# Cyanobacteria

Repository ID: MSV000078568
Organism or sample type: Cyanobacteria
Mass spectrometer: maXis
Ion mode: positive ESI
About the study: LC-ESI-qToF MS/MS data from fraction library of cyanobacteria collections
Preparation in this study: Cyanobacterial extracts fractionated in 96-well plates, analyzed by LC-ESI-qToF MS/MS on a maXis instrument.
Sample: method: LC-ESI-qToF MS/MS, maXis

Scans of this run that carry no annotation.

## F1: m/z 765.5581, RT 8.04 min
* 128.058  8
* 128.951  9
* 270.992  11
* 277.211  9
* 298.908  9
* 314.274  9
* 318.131  12
* 342.102  8
* 377.223  8
* 377.318  12
* 393.052  11
* 394.329  100
* 395.326  24
* 397.331  8
* 415.193  9
* 425.198  11
* 596.351  8
* 627.767  8

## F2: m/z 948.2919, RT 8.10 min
* 218.930  69
* 243.945  65
* 319.105  67
* 382.171  66
* 479.359  58
* 608.354  70
* 667.364  59
* 673.288  88
* 750.683  63
* 753.269  59
* 817.085  58
* 817.322  71
* 847.382  100
* 858.768  59
* 859.515  59
* 886.409  70
* 923.149  77
* 945.579  61

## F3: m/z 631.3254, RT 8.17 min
* 158.962  100
* 215.140  61
* 233.137  75
* 301.187  65
* 348.893  79
* 350.164  64
* 356.926  61
* 362.921  60
* 363.258  69
* 418.794  72
* 424.735  63
* 424.906  60
* 430.911  67
* 431.226  69
* 542.736  71
* 611.985  64
* 628.890  67
* 629.393  89

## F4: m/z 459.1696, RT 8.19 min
* 158.886  49
* 177.129  53
* 200.959  59
* 201.091  46
* 218.115  62
* 255.932  54
* 309.210  47
* 345.169  59
* 349.299  48
* 376.081  46
* 376.162  53
* 387.189  52
* 397.356  45
* 432.252  49
* 456.238  46
* 457.246  72
* 457.294  100
* 457.330  93

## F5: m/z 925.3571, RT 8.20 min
* 226.949  6
* 235.119  6
* 268.920  6
* 331.181  7
* 354.141  100
* 355.150  20
* 356.141  43
* 476.253  6
* 560.310  7
* 594.332  31
* 595.333  16
* 597.335  14
* 651.870  6
* 677.961  6
* 770.111  6
* 830.039  6
* 922.010  29
* 923.011  10

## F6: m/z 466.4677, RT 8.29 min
* 135.115  27
* 142.059  23
* 151.116  23
* 242.282  26
* 243.296  21
* 339.063  26
* 349.727  31
* 354.150  21
* 357.287  23
* 373.858  23
* 414.363  25
* 416.180  22
* 419.177  28
* 419.218  21
* 425.782  21
* 454.735  24
* 463.783  21
* 464.283  100

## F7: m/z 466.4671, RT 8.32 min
* 125.101  7
* 133.982  8
* 136.053  7
* 170.101  9
* 176.978  8
* 240.106  9
* 255.045  7
* 277.123  7
* 298.270  8
* 356.107  8
* 397.361  8
* 419.874  7
* 430.384  7
* 446.234  8
* 456.816  8
* 463.306  30
* 463.775  9
* 464.277  100

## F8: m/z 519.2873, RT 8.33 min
* 138.127  52
* 166.130  69
* 193.078  65
* 200.951  65
* 215.096  56
* 218.083  54
* 260.205  56
* 271.308  52
* 309.169  93
* 324.190  54
* 399.326  54
* 414.680  57
* 431.371  52
* 457.318  54
* 481.360  83
* 482.400  61
* 516.239  64
* 517.375  100

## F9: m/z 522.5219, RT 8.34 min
* 134.092  25
* 159.122  25
* 167.134  25
* 177.089  25
* 201.134  31
* 214.047  24
* 270.311  64
* 287.155  25
* 333.219  36
* 336.259  23
* 360.325  23
* 457.224  24
* 490.778  24
* 508.434  26
* 519.364  100
* 520.368  58
* 520.575  23
* 520.836  23

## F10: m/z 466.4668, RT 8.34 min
* 135.062  22
* 167.145  27
* 175.947  35
* 194.926  22
* 246.859  26
* 252.060  23
* 319.190  24
* 321.170  24
* 325.190  24
* 389.302  28
* 401.691  22
* 402.789  26
* 412.955  26
* 420.253  30
* 432.355  31
* 463.772  46
* 464.277  100
* 464.772  27

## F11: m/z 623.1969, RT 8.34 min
* 121.101  37
* 477.227  80
* 478.238  40
* 504.242  36
* 505.290  44
* 516.242  39
* 517.220  65
* 531.239  65
* 532.244  56
* 533.246  36
* 549.248  36
* 550.255  100
* 551.261  88
* 559.228  50
* 577.246  49
* 605.279  46
* 620.435  36
* 621.406  43

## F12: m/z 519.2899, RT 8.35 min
* 168.013  68
* 169.048  68
* 187.109  84
* 303.110  62
* 335.250  59
* 360.272  72
* 366.873  75
* 405.881  71
* 418.216  59
* 441.309  62
* 454.730  67
* 481.365  97
* 485.201  68
* 486.398  65
* 493.126  67
* 499.807  70
* 517.288  91
* 517.375  100
